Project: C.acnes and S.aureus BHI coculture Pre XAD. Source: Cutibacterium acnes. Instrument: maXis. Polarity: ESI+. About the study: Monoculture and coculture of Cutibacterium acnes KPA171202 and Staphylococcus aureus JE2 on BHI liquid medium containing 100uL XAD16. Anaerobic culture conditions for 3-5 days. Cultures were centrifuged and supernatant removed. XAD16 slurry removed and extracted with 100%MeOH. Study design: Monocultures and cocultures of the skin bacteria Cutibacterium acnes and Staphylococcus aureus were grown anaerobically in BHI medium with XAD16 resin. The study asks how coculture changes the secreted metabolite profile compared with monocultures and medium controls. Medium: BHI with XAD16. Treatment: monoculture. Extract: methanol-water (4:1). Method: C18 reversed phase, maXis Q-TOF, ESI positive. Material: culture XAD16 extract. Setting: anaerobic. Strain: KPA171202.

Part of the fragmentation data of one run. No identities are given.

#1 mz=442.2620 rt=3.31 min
1. 133.0613 71
2. 183.0729 25
3. 185.1648 124
4. 197.1272 25
5. 213.0855 285
6. 213.1556 36
7. 214.0872 45
8. 230.1115 999
9. 231.1146 130
10. 329.1812 20

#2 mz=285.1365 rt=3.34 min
1. 95.0598 57
2. 103.0554 28
3. 110.0705 999
4. 111.0713 85
5. 120.0798 311
6. 121.0782 24
7. 130.0645 57
8. 131.0489 25
9. 138.0659 43
10. 144.0813 31
11. 156.0750 24
12. 166.0566 91
13. 187.0772 34
14. 212.1172 545
15. 213.1187 109
16. 222.0940 24
17. 224.1198 27
18. 240.1084 39
19. 257.1343 150
20. 258.1387 42
21. 267.1232 33
22. 268.1079 94

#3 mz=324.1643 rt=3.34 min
1. 110.0729 75
2. 112.0876 52
3. 157.1130 41
4. 178.0955 62
5. 183.1479 91
6. 184.1263 45
7. 185.0904 57
8. 195.0877 35
9. 199.0741 44
10. 200.1451 107
11. 210.0916 63
12. 213.0854 176
13. 226.1182 39
14. 229.1620 74
15. 230.1503 37
16. 231.1216 45
17. 255.1223 58
18. 269.1476 57
19. 271.1458 56
20. 272.1336 999
21. 273.1345 170
22. 310.1542 36

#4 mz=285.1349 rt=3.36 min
1. 95.0599 25
2. 110.0711 999
3. 111.0770 66
4. 120.0808 371
5. 121.0772 25
6. 130.0654 43
7. 144.0883 22
8. 156.0747 28
9. 166.0611 109
10. 183.0922 24
11. 187.0864 43
12. 212.1189 808
13. 213.1237 110
14. 217.1062 22
15. 224.1200 65
16. 240.1103 43
17. 257.1405 228
18. 258.1443 43
19. 267.1225 62
20. 268.1081 160
21. 269.1142 33
22. 285.1377 544

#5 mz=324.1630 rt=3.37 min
1. 110.0710 36
2. 112.0854 29
3. 174.1339 31
4. 178.0915 36
5. 183.1221 34
6. 183.1486 65
7. 195.0763 33
8. 200.1479 97
9. 210.0883 40
10. 212.1047 24
11. 213.0845 67
12. 229.1537 102
13. 254.1243 31
14. 255.1072 79
15. 269.1602 25
16. 271.1508 61
17. 272.1347 999
18. 273.1369 172
19. 274.1416 22
20. 292.1666 20

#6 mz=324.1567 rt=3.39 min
1. 112.0862 43
2. 157.1058 30
3. 178.0857 30
4. 183.1230 41
5. 183.1450 78
6. 195.0719 24
7. 199.0668 25
8. 200.1469 103
9. 210.0838 44
10. 212.1003 22
11. 213.0819 81
12. 227.1072 34
13. 229.1512 68
14. 244.1335 21
15. 245.1440 31
16. 254.1190 36
17. 255.1046 82
18. 269.1561 24
19. 271.1465 42
20. 272.1299 999
21. 273.1328 122
22. 292.1595 24

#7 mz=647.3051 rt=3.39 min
1. 157.1043 57
2. 183.1210 64
3. 213.0943 44
4. 227.1083 67
5. 229.1484 121
6. 244.1367 237
7. 255.1074 101
8. 272.1279 172
9. 329.1883 45
10. 338.1337 58
11. 355.1617 58
12. 453.1980 44
13. 470.2287 124
14. 527.2534 37
15. 556.2928 82
16. 566.2810 183
17. 567.2836 66
18. 583.3059 999
19. 584.3126 297
20. 585.3320 45
21. 632.2827 54
22. 647.3016 628

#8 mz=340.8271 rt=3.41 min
1. 110.0701 999
2. 115.0889 168
3. 120.0798 332
4. 127.0818 297
5. 129.0966 136
6. 130.0489 151
7. 132.0785 150
8. 147.0739 283
9. 155.0833 619
10. 158.0893 263
11. 159.0766 140
12. 171.0744 161
13. 175.1121 161
14. 177.1012 186
15. 227.1042 179
16. 244.1251 268
17. 244.1633 293
18. 249.1078 228
19. 266.1203 473
20. 288.1086 277
21. 305.1311 264
22. 323.1418 347

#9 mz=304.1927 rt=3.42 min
1. 98.0584 111
2. 120.0799 128
3. 130.0634 50
4. 172.1124 79
5. 175.0853 146
6. 176.0925 29
7. 200.1084 166
8. 201.1090 39
9. 203.0869 26
10. 216.1468 23
11. 217.1331 524
12. 218.1344 101
13. 244.1486 45
14. 244.1733 24
15. 245.1290 999
16. 246.1341 171
17. 287.1540 48

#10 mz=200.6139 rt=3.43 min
1. 103.0588 426
2. 104.0605 47
3. 110.0764 999
4. 111.0715 51
5. 112.0972 63
6. 114.9731 112
7. 116.0751 56
8. 120.0835 914
9. 121.0862 114
10. 128.9549 42
11. 129.0986 62
12. 131.9903 53
13. 141.1095 54
14. 144.0820 45
15. 146.9682 58
16. 159.0853 45
17. 162.0800 71
18. 162.1101 103
19. 166.0756 63
20. 170.0643 83
21. 174.1532 42
22. 175.1239 86

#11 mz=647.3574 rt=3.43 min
1. 157.1234 56
2. 227.0848 60
3. 227.1208 84
4. 229.1694 165
5. 244.1586 155
6. 245.1576 76
7. 255.0916 64
8. 255.1347 105
9. 272.1012 99
10. 272.1483 102
11. 355.1913 76
12. 470.2719 74
13. 556.3152 120
14. 566.3356 187
15. 583.1844 94
16. 583.2670 217
17. 583.3519 999
18. 584.3584 357
19. 585.3510 124
20. 630.3116 65
21. 632.3214 69
22. 647.3522 865

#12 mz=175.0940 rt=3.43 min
1. 103.0562 58
2. 116.9803 37
3. 118.0664 41
4. 119.0692 38
5. 130.0690 999
6. 131.0741 169
7. 134.0811 45
8. 145.0794 45
9. 146.0201 38
10. 156.0788 95
11. 157.0825 242
12. 158.0383 36
13. 158.0815 111
14. 159.0241 41
15. 159.0670 52
16. 161.0278 37

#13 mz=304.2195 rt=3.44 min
1. 98.0641 82
2. 120.0797 81
3. 172.1123 72
4. 175.0895 94
5. 200.1093 138
6. 216.1589 24
7. 217.1369 486
8. 218.1395 77
9. 244.1458 31
10. 245.1327 999
11. 246.1388 171
12. 287.1565 56

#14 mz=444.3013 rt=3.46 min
1. 130.0535 29
2. 143.0867 49
3. 143.1247 29
4. 147.0814 274
5. 158.0994 44
6. 171.0833 100
7. 173.1347 137
8. 175.1238 47
9. 185.1701 30
10. 213.0931 52
11. 227.1110 72
12. 230.1218 297
13. 231.1261 48
14. 242.1215 32
15. 244.1383 999
16. 245.1394 104
17. 298.1119 29
18. 303.1921 43
19. 310.1637 28
20. 399.2166 41
21. 416.2383 145
22. 417.2435 38

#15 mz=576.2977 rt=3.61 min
1. 110.0710 63
2. 155.0943 84
3. 183.1548 40
4. 195.1190 44
5. 217.1203 448
6. 218.1203 47
7. 235.1234 135
8. 249.0951 51
9. 266.1295 216
10. 314.1829 999
11. 314.6621 170
12. 315.1772 205
13. 339.2120 40
14. 363.1938 236
15. 405.7361 46
16. 419.7073 61
17. 419.7406 65
18. 420.2436 42
19. 476.2801 42
20. 500.2585 85
21. 573.3303 105
22. 574.3410 41

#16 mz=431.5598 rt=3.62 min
1. 101.0707 328
2. 110.0686 463
3. 171.0744 235
4. 183.1481 503
5. 199.1117 256
6. 217.1169 999
7. 221.1046 444
8. 235.1156 267
9. 260.1185 315
10. 285.0970 604
11. 296.1519 398
12. 310.1532 400
13. 314.1634 346
14. 324.1537 218
15. 332.6625 284
16. 349.1504 276
17. 363.1811 375
18. 374.1795 242
19. 388.1798 976
20. 388.6816 344
21. 413.1598 588
22. 416.2376 715

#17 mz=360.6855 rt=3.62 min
1. 110.0717 999
2. 116.0714 720
3. 129.1024 745
4. 156.0775 156
5. 166.0603 168
6. 176.1184 324
7. 181.0606 139
8. 199.1811 92
9. 207.1490 102
10. 221.1407 105
11. 223.1537 147
12. 226.1181 251
13. 234.1225 91
14. 235.1184 207
15. 244.1295 146
16. 244.1649 93
17. 251.1488 247
18. 253.1294 173
19. 289.1573 157
20. 337.1501 223
21. 355.1599 153
22. 360.6866 85

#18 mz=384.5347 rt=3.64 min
1. 101.0708 180
2. 110.0701 731
3. 155.0908 345
4. 183.1463 280
5. 199.1047 185
6. 207.1221 161
7. 208.1064 73
8. 209.0908 101
9. 217.1150 433
10. 235.1159 409
11. 237.1227 142
12. 249.0946 260
13. 252.1437 82
14. 259.1317 370
15. 266.1212 999
16. 267.1242 152
17. 296.1552 263
18. 314.1664 93
19. 315.1475 279
20. 345.1631 125
21. 363.1721 512
22. 364.1744 84

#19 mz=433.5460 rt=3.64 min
1. 101.0687 212
2. 110.0694 306
3. 183.1457 282
4. 199.1044 234
5. 217.1142 999
6. 221.0981 453
7. 235.1155 210
8. 266.1198 230
9. 278.1400 214
10. 285.0959 550
11. 296.1555 335
12. 310.1360 455
13. 314.1651 363
14. 324.1344 184
15. 349.1539 273
16. 356.1653 203
17. 363.1696 350
18. 374.1642 249
19. 388.1617 965
20. 388.6640 439
21. 413.1525 589
22. 416.2179 172

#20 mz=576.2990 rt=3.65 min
1. 110.0711 70
2. 155.0890 71
3. 183.1479 47
4. 195.1108 48
5. 217.1160 485
6. 218.1219 46
7. 235.1175 142
8. 244.1276 45
9. 249.0961 61
10. 266.1224 196
11. 267.1269 42
12. 314.1675 999
13. 315.1699 197
14. 363.1744 221
15. 364.1779 44
16. 419.7138 75
17. 420.2179 43
18. 500.2328 70
19. 545.3137 42
20. 573.3101 114
21. 574.3118 38
22. 576.2923 98

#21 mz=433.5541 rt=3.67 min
1. 110.0694 342
2. 127.0849 260
3. 129.0995 258
4. 143.0791 265
5. 155.0810 443
6. 171.0745 634
7. 183.1478 438
8. 199.1038 297
9. 217.1177 999
10. 221.1026 423
11. 235.1163 278
12. 266.1248 258
13. 285.0995 535
14. 296.1609 337
15. 310.1425 349
16. 314.1735 377
17. 332.6525 265
18. 349.1593 310
19. 363.1786 306
20. 388.1685 715
21. 413.1581 585
22. 416.2281 452

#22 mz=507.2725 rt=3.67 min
1. 110.0712 431
2. 129.1015 225
3. 130.0859 43
4. 147.1111 189
5. 155.0886 59
6. 217.1317 96
7. 226.1522 167
8. 244.1628 999
9. 245.1242 54
10. 245.1660 124
11. 248.1488 106
12. 261.0870 46
13. 266.1581 213
14. 274.1499 53
15. 298.1504 40
16. 312.1480 57
17. 371.6836 58
18. 377.1889 117
19. 391.2282 51
20. 395.1986 145
21. 488.2801 109
22. 498.2440 39

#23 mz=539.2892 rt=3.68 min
1. 110.0699 78
2. 127.0860 948
3. 129.0992 85
4. 143.0782 102
5. 155.0813 861
6. 156.0843 83
7. 171.0765 274
8. 203.1006 213
9. 211.1058 85
10. 215.1366 999
11. 216.1387 128
12. 228.0981 101
13. 250.1149 108
14. 255.1434 71
15. 268.1266 357
16. 272.1596 125
17. 325.1452 291
18. 373.1658 180
19. 385.2047 524
20. 386.2045 81
21. 482.2535 258
22. 483.2548 95

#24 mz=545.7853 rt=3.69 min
1. 127.0881 184
2. 155.0824 338
3. 156.0820 43
4. 169.1322 54
5. 171.0768 74
6. 203.1020 999
7. 204.1054 124
8. 212.1043 44
9. 242.1143 254
10. 243.1024 41
11. 244.1275 74
12. 260.1240 538
13. 261.1266 69
14. 268.1297 59
15. 311.1825 71
16. 366.6931 64
17. 367.1932 46
18. 368.2018 75
19. 373.1712 336
20. 374.1743 68
21. 456.2446 42
22. 545.7814 62

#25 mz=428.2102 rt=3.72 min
1. 101.0694 171
2. 110.0692 321
3. 166.0577 208
4. 183.1452 266
5. 199.1036 199
6. 217.1141 718
7. 235.1141 305
8. 241.1066 184
9. 252.0751 198
10. 266.1194 359
11. 269.1015 930
12. 296.1551 285
13. 302.1394 418
14. 314.1648 262
15. 316.1358 166
16. 363.1704 443
17. 366.1676 242
18. 380.1645 999
19. 380.6662 362
20. 381.1647 152
21. 391.1645 149
22. 397.1575 663

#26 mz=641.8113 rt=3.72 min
1. 217.1149 327
2. 218.1176 34
3. 235.1154 64
4. 252.0750 30
5. 266.1201 29
6. 269.1028 183
7. 314.1660 999
8. 315.1686 167
9. 363.1721 106
10. 380.1652 121
11. 380.6668 57
12. 391.1657 32
13. 397.1583 149
14. 398.1603 29
15. 428.6917 33
16. 471.2351 40
17. 485.2336 83
18. 485.7335 45
19. 533.7578 37
20. 573.3041 85
21. 631.2668 45
22. 641.8120 113

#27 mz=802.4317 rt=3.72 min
1. 147.0753 33
2. 181.1320 24
3. 183.1465 24
4. 233.1262 43
5. 244.1255 999
6. 245.1287 112
7. 261.1195 71
8. 281.1931 39
9. 299.2033 104
10. 300.2061 21
11. 396.2531 40
12. 407.1862 66
13. 460.2464 24
14. 504.2355 372
15. 505.2392 108
16. 531.3198 51
17. 559.3130 201
18. 560.3160 70
19. 603.3004 46
20. 802.4289 748

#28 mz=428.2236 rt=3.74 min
1. 101.0699 163
2. 110.0702 373
3. 166.0579 202
4. 183.1447 286
5. 199.1038 230
6. 217.1140 851
7. 235.1140 324
8. 241.1076 191
9. 252.0755 214
10. 266.1186 395
11. 269.1011 968
12. 296.1539 335
13. 302.1404 405
14. 314.1640 294
15. 316.1358 168
16. 329.1741 201
17. 363.1698 486
18. 366.1662 265
19. 380.1632 999
20. 380.6652 409
21. 391.1628 191
22. 397.1567 695

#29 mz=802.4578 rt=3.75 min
1. 147.0731 35
2. 181.1294 27
3. 183.1445 27
4. 233.1231 38
5. 244.1238 999
6. 245.1269 117
7. 261.1179 75
8. 281.1911 41
9. 299.2015 99
10. 396.2502 38
11. 407.1833 64
12. 417.2411 21
13. 460.2452 23
14. 504.2344 305
15. 505.2375 87
16. 531.3170 47
17. 559.3121 172
18. 560.3177 50
19. 603.3020 37

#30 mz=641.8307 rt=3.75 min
1. 166.0584 29
2. 195.1096 29
3. 217.1138 377
4. 218.1175 35
5. 235.1150 75
6. 241.1061 29
7. 252.0758 35
8. 266.1187 38
9. 269.1014 185
10. 296.1544 29
11. 314.1649 999
12. 315.1683 173
13. 363.1711 99
14. 380.1635 83
15. 380.6672 51
16. 397.1578 133
17. 398.1623 32
18. 471.2303 27
19. 485.2289 50
20. 485.7332 29
21. 573.3039 83
22. 631.2664 40

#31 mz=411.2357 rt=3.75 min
1. 112.0841 21
2. 116.0688 64
3. 136.0730 40
4. 171.1465 71
5. 185.0921 23
6. 185.1624 140
7. 199.1415 32
8. 201.1214 25
9. 202.1181 26
10. 203.0997 165
11. 204.1030 29
12. 213.1202 999
13. 214.1232 104
14. 227.1106 188
15. 244.1353 104
16. 340.1939 24
17. 357.2187 67
18. 366.1619 35
19. 379.2041 28
20. 390.1712 22
21. 407.1967 21

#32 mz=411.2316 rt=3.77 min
1. 110.0705 22
2. 116.0705 71
3. 120.0797 24
4. 129.1022 21
5. 136.0748 35
6. 155.0815 25
7. 171.1478 74
8. 185.1639 88
9. 187.1079 20
10. 199.1420 21
11. 201.1243 24
12. 203.1015 121
13. 213.1222 999
14. 214.1256 99
15. 223.1529 22
16. 227.1117 119
17. 244.1359 77
18. 340.1952 23
19. 357.2219 47
20. 379.2054 26

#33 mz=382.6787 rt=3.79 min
1. 102.0538 45
2. 110.0694 54
3. 115.0365 41
4. 120.0782 52
5. 129.0998 107
6. 130.0839 62
7. 147.1092 190
8. 167.0778 320
9. 173.0885 63
10. 178.0457 139
11. 185.0881 124
12. 195.0724 288
13. 196.0565 291
14. 213.0823 109
15. 217.1284 294
16. 226.1505 124
17. 244.1603 999
18. 245.1227 103
19. 245.1634 105
20. 259.0694 129
21. 264.1292 79
22. 277.0797 49

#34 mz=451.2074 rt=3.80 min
1. 104.0458 449
2. 110.0675 847
3. 116.0620 999
4. 129.0935 373
5. 130.0787 284
6. 136.0651 322
7. 155.0788 280
8. 175.0999 651
9. 185.0776 948
10. 185.1081 557
11. 203.0888 996
12. 217.1171 754
13. 226.1429 325
14. 240.1105 319
15. 244.1101 419
16. 244.1373 369
17. 247.0954 366
18. 266.1349 382
19. 347.6670 474
20. 379.6658 529
21. 379.7115 316
22. 380.1708 304

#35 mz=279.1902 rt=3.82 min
1. 116.0689 553
2. 129.1004 999
3. 130.1033 99
4. 181.1300 60
5. 183.1464 95
6. 185.1265 49
7. 185.1609 91
8. 195.1089 78
9. 197.1620 91
10. 210.1574 188
11. 212.1364 192
12. 226.1529 41
13. 227.1347 77
14. 228.1663 95
15. 230.1463 531
16. 231.1508 74
17. 238.1521 65
18. 256.1625 347
19. 257.1659 50
20. 263.1712 98
21. 267.1774 50
22. 270.1777 89

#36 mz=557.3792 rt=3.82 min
1. 116.0696 153
2. 129.0998 576
3. 155.0794 110
4. 171.0726 135
5. 183.1451 133
6. 185.1614 196
7. 212.1341 150
8. 213.1544 130
9. 229.1481 138
10. 230.1451 999
11. 231.1494 137
12. 256.1598 398
13. 270.1756 178
14. 311.2010 418
15. 329.2113 938
16. 330.2123 199
17. 341.2465 179
18. 369.2416 436
19. 370.2425 97
20. 414.2979 173
21. 442.2918 535
22. 443.2946 172

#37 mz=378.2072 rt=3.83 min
1. 110.0691 127
2. 116.0682 272
3. 120.0781 117
4. 127.0853 43
5. 129.0997 134
6. 136.0723 999
7. 137.0744 65
8. 155.0791 80
9. 156.0733 58
10. 169.1292 294
11. 173.0891 178
12. 183.1470 61
13. 197.1238 67
14. 215.1339 48
15. 221.0958 45
16. 227.1043 53
17. 230.1079 74
18. 235.1387 503
19. 236.1411 65
20. 244.1277 44
21. 244.1618 81
22. 263.1318 58

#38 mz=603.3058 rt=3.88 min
1. 136.0764 65
2. 147.0771 120
3. 169.1338 99
4. 197.1288 171
5. 198.1306 21
6. 227.1043 49
7. 233.1293 62
8. 244.1299 999
9. 245.1330 111
10. 261.1242 52
11. 360.1933 45
12. 407.1941 81
13. 504.2477 49

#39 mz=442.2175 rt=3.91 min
1. 102.0566 211
2. 110.0728 549
3. 116.0719 337
4. 129.1038 270
5. 140.0713 331
6. 156.0786 153
7. 168.0673 155
8. 181.0622 226
9. 185.0931 237
10. 199.0730 282
11. 203.1036 999
12. 217.0830 704
13. 226.1207 146
14. 227.0679 271
15. 231.0978 239
16. 235.1202 367
17. 242.1507 135
18. 244.1301 188
19. 245.0776 751
20. 251.1518 150
21. 253.1301 366
22. 346.1240 145

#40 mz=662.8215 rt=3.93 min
1. 110.0694 302
2. 116.0673 294
3. 203.0971 999
4. 217.1105 277
5. 231.0916 601
6. 235.1156 235
7. 244.1176 194
8. 245.0744 236
9. 253.1215 316
10. 253.1426 247
11. 314.1569 348
12. 314.1907 345
13. 346.1189 354
14. 444.2473 183
15. 472.2516 461
16. 475.1592 166
17. 475.2034 241
18. 494.3329 172
19. 605.2592 262
20. 605.3325 219
21. 660.2797 260
22. 660.3538 258

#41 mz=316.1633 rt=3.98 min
1. 102.0937 86
2. 104.0556 33
3. 112.0895 82
4. 123.1193 29
5. 140.0845 27
6. 141.1062 20
7. 157.1095 38
8. 175.1227 25
9. 183.1283 133
10. 185.0964 25
11. 195.0807 44
12. 200.1542 182
13. 213.0900 156
14. 227.1156 80
15. 229.1377 90
16. 255.0866 65
17. 255.1139 106
18. 272.1376 999
19. 273.1140 94
20. 273.1384 126
21. 274.1476 20

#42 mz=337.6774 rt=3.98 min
1. 115.0837 29
2. 120.0762 27
3. 129.1027 33
4. 130.0493 155
5. 136.0750 121
6. 143.1190 420
7. 144.1223 38
8. 147.0770 372
9. 169.1009 21
10. 171.1149 67
11. 226.1552 27
12. 227.1067 221
13. 228.1031 22
14. 233.1321 419
15. 234.1374 61
16. 244.1337 999
17. 245.1357 153
18. 261.1293 147
19. 262.1350 23
20. 268.1716 28

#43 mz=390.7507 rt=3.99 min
1. 127.0912 106
2. 129.1060 142
3. 130.0538 124
4. 147.0820 424
5. 155.0869 122
6. 155.1598 69
7. 169.1417 112
8. 181.1422 185
9. 183.1561 214
10. 187.1153 125
11. 197.1414 178
12. 197.1743 158
13. 200.1820 83
14. 210.1699 64
15. 211.1194 84
16. 211.1545 147
17. 227.1160 178
18. 244.1440 999
19. 245.1426 128
20. 310.2314 66
21. 323.2625 134
22. 341.2671 196

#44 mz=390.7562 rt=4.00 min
1. 127.0930 125
2. 129.0957 129
3. 129.1086 154
4. 130.0550 182
5. 147.0676 337
6. 147.0851 471
7. 155.0901 131
8. 169.1427 141
9. 181.1188 160
10. 181.1431 190
11. 183.1377 194
12. 183.1596 249
13. 197.1482 181
14. 197.1725 145
15. 211.1362 190
16. 211.1622 149
17. 227.1155 211
18. 244.1224 999
19. 244.1456 840
20. 245.1323 109
21. 341.2435 216
22. 341.2852 179

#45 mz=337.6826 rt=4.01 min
1. 110.0740 47
2. 115.0877 27
3. 120.0854 68
4. 129.1046 56
5. 130.0543 151
6. 136.0782 217
7. 143.1210 404
8. 144.1248 45
9. 147.0786 357
10. 171.1154 97
11. 197.1322 25
12. 198.1269 35
13. 226.1234 28
14. 227.1064 218
15. 228.1073 42
16. 233.1307 432
17. 234.1325 72
18. 244.1312 999
19. 245.1343 142
20. 261.1254 145
21. 262.1293 25
22. 268.1667 31

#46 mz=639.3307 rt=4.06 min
1. 155.0836 116
2. 171.0771 233
3. 183.1485 218
4. 217.1184 210
5. 244.1220 94
6. 258.1472 192
7. 268.1367 137
8. 286.1480 154
9. 314.1753 398
10. 341.1791 98
11. 353.2165 279
12. 381.2076 162
13. 411.7259 275
14. 412.2133 135
15. 438.2323 142
16. 496.7552 999
17. 497.2598 535
18. 497.7502 166
19. 555.2822 332
20. 556.2849 107
21. 612.3006 602
22. 613.3174 229

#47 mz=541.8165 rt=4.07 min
1. 110.0704 74
2. 116.0690 96
3. 120.0797 43
4. 129.1012 118
5. 130.0479 47
6. 136.0739 39
7. 147.0756 224
8. 169.1279 65
9. 171.0730 59
10. 197.1278 66
11. 198.1230 51
12. 216.0949 75
13. 216.1325 83
14. 217.1170 93
15. 226.1504 64
16. 227.1009 223
17. 240.1268 46
18. 244.1267 999
19. 245.1296 144
20. 512.2682 39
21. 530.2879 84
22. 540.2659 40

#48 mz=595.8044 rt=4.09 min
1. 120.0816 405
2. 128.0724 176
3. 143.0827 197
4. 145.1004 293
5. 163.1099 330
6. 171.0784 999
7. 177.1045 934
8. 205.0975 250
9. 226.1229 166
10. 244.1317 243
11. 270.1498 329
12. 272.1267 740
13. 284.1653 171
14. 414.2383 219
15. 432.2492 904
16. 433.2478 200
17. 493.7290 665
18. 494.2212 274
19. 494.2613 308
20. 527.2868 148
21. 537.2726 169
22. 555.2816 217

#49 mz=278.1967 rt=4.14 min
1. 120.0795 126
2. 129.1012 812
3. 130.1037 63
4. 132.1015 24
5. 136.0751 24
6. 169.1336 23
7. 181.1319 47
8. 183.1488 141
9. 200.1757 30
10. 210.1594 194
11. 211.1449 46
12. 226.1566 43
13. 228.1700 313
14. 229.1541 999
15. 230.1568 150
16. 231.1121 54
17. 238.1535 48
18. 254.1497 101
19. 255.1509 21
20. 256.1650 260
21. 257.1695 51
22. 259.1084 29

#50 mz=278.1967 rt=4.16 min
1. 110.0697 56
2. 120.0800 171
3. 129.1014 871
4. 130.1039 87
5. 132.1020 36
6. 136.0746 50
7. 181.1328 75
8. 183.1492 113
9. 188.0724 41
10. 210.1591 194
11. 211.1459 52
12. 226.1523 39
13. 228.1279 37
14. 228.1716 265
15. 229.1548 999
16. 230.1588 117
17. 231.1131 42
18. 238.1512 44
19. 253.1685 44
20. 254.1477 111
21. 256.1657 278
22. 257.1702 37

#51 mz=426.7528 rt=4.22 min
1. 120.0809 154
2. 129.1018 97
3. 147.1122 103
4. 155.0815 451
5. 173.1279 83
6. 183.1484 353
7. 186.1223 94
8. 195.1124 84
9. 217.1325 999
10. 218.1364 125
11. 226.1538 96
12. 229.1534 72
13. 240.1697 104
14. 244.1285 88
15. 244.1644 621
16. 245.1271 197
17. 245.1669 73
18. 252.1333 226
19. 284.1236 186
20. 337.2219 620
21. 338.2238 111
22. 365.2170 303

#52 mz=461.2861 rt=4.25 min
1. 110.0715 586
2. 111.0747 35
3. 120.0804 28
4. 129.1017 20
5. 136.0751 38
6. 138.0664 49
7. 178.1333 343
8. 179.1356 37
9. 183.1488 100
10. 206.1281 102
11. 211.1436 61
12. 217.1335 25
13. 223.1549 999
14. 224.1567 134
15. 234.1214 39
16. 244.1257 22
17. 251.1494 536
18. 252.1546 61
19. 330.1913 52
20. 348.2012 39
21. 433.2907 21
22. 461.2874 28

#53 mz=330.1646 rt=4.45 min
1. 102.0554 115
2. 120.0755 441
3. 128.1006 107
4. 130.0442 118
5. 136.0657 107
6. 141.0975 245
7. 143.1117 349
8. 148.0543 262
9. 169.0929 197
10. 169.1173 132
11. 171.1104 402
12. 197.1217 95
13. 217.1219 925
14. 218.1236 180
15. 218.1559 126
16. 227.0921 152
17. 228.0987 70
18. 245.1052 999
19. 246.1141 177
20. 268.1506 206
21. 269.1429 74
22. 316.1420 78

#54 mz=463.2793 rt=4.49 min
1. 102.0604 72
2. 115.0901 73
3. 118.0927 156
4. 129.1072 248
5. 183.1536 85
6. 197.1344 97
7. 198.1330 183
8. 215.1432 88
9. 226.1254 999
10. 227.1311 135
11. 228.1730 93
12. 229.1605 72
13. 231.1741 212
14. 243.1410 142
15. 263.1456 85
16. 311.2100 64
17. 339.2083 478
18. 340.2129 83
19. 342.2545 64
20. 440.2591 85
21. 451.2181 61
22. 453.2890 219

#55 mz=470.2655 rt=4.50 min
1. 116.0728 999
2. 120.0844 232
3. 127.0875 158
4. 143.1220 158
5. 155.0847 403
6. 169.1380 290
7. 171.1159 152
8. 183.1507 116
9. 197.1326 192
10. 225.1273 183
11. 227.1422 222
12. 229.1536 181
13. 240.1648 131
14. 243.1400 124
15. 245.1287 116
16. 247.1152 275
17. 313.6996 291
18. 314.2046 119
19. 336.2097 121
20. 342.2144 169
21. 385.2278 128
22. 410.2599 243

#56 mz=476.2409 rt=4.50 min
1. 120.0836 78
2. 127.0892 227
3. 129.1056 159
4. 136.0796 43
5. 153.0683 49
6. 155.0843 373
7. 157.1021 46
8. 166.0898 70
9. 171.0801 374
10. 183.1511 115
11. 211.1497 44
12. 212.1071 43
13. 217.1410 47
14. 219.0837 203
15. 223.1114 63
16. 229.1589 999
17. 230.1626 145
18. 247.1152 67
19. 263.1432 360
20. 264.1505 49
21. 320.1671 408
22. 321.1725 54

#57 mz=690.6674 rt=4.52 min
1. 120.0816 171
2. 195.1168 153
3. 212.1429 148
4. 226.1205 156
5. 244.1380 120
6. 245.1349 97
7. 269.1119 129
8. 278.1560 109
9. 296.1701 116
10. 323.1801 246
11. 331.1702 327
12. 341.1882 139
13. 397.1776 106
14. 428.2242 999
15. 429.2256 244
16. 673.3565 177
17. 682.3767 105
18. 682.8686 107
19. 687.4125 181
20. 688.3687 92
21. 688.3890 99
22. 688.4131 95

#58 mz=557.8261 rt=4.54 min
1. 136.0740 900
2. 137.0776 90
3. 155.0800 161
4. 183.1467 219
5. 217.1309 980
6. 218.1342 138
7. 229.1523 115
8. 235.1415 999
9. 236.1449 134
10. 244.1629 581
11. 245.1259 463
12. 252.1317 183
13. 263.1360 262
14. 304.6884 120
15. 327.2055 113
16. 337.2191 644
17. 338.2220 127
18. 365.2141 534
19. 366.2171 117
20. 426.7479 293
21. 427.2500 153
22. 511.3177 116

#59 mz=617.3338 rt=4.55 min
1. 155.0808 242
2. 173.0904 434
3. 183.1471 447
4. 185.0900 321
5. 211.1415 506
6. 217.1309 96
7. 244.1261 147
8. 245.1261 165
9. 280.1625 148
10. 284.1352 94
11. 298.1725 803
12. 299.1752 151
13. 302.1473 133
14. 316.1826 999
15. 317.1863 176
16. 320.1573 367
17. 341.1767 194
18. 399.1975 123
19. 417.2442 256
20. 445.2393 643
21. 446.2425 189
22. 484.2851 95

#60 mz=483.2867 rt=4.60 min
1. 126.0555 27
2. 169.1340 53
3. 183.1492 160
4. 184.1527 28
5. 195.1115 35
6. 197.1284 39
7. 211.1438 202
8. 212.1030 25
9. 212.1458 34
10. 215.1389 999
11. 216.1412 131
12. 230.1136 40
13. 294.1803 40
14. 308.1960 118
15. 312.1927 51
16. 313.1519 25
17. 316.1862 50
18. 391.2335 66
19. 409.2434 80
20. 421.2796 40
21. 426.2700 32
22. 440.2492 32

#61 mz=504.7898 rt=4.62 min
1. 136.0756 135
2. 183.1493 32
3. 197.1279 23
4. 213.0867 41
5. 215.1387 34
6. 226.1185 59
7. 229.1544 999
8. 230.1137 209
9. 230.1575 123
10. 231.1167 21
11. 249.1597 130
12. 250.1627 20
13. 325.1869 23
14. 339.2020 36
15. 468.2447 52

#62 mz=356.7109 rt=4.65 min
1. 141.1024 167
2. 152.0812 94
3. 153.1020 185
4. 155.1048 90
5. 180.0767 133
6. 181.0972 179
7. 183.1241 266
8. 183.1478 82
9. 197.1027 131
10. 198.1228 77
11. 199.1803 86
12. 212.1504 118
13. 217.1331 167
14. 223.1187 286
15. 229.1547 818
16. 230.1582 108
17. 240.1456 999
18. 241.1477 118
19. 292.1771 84
20. 300.1707 115
21. 320.1724 86
22. 337.1981 175

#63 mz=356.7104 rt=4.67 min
1. 120.0808 76
2. 141.1020 190
3. 152.0825 105
4. 153.1023 166
5. 155.1053 87
6. 180.0751 104
7. 181.0977 146
8. 183.1236 253
9. 183.1473 81
10. 195.1234 87
11. 197.1037 151
12. 199.1799 214
13. 212.1501 120
14. 217.1331 178
15. 223.1193 315
16. 229.1542 790
17. 240.1454 999
18. 241.1490 108
19. 292.1796 73
20. 300.1713 119
21. 320.1719 107
22. 337.1984 188
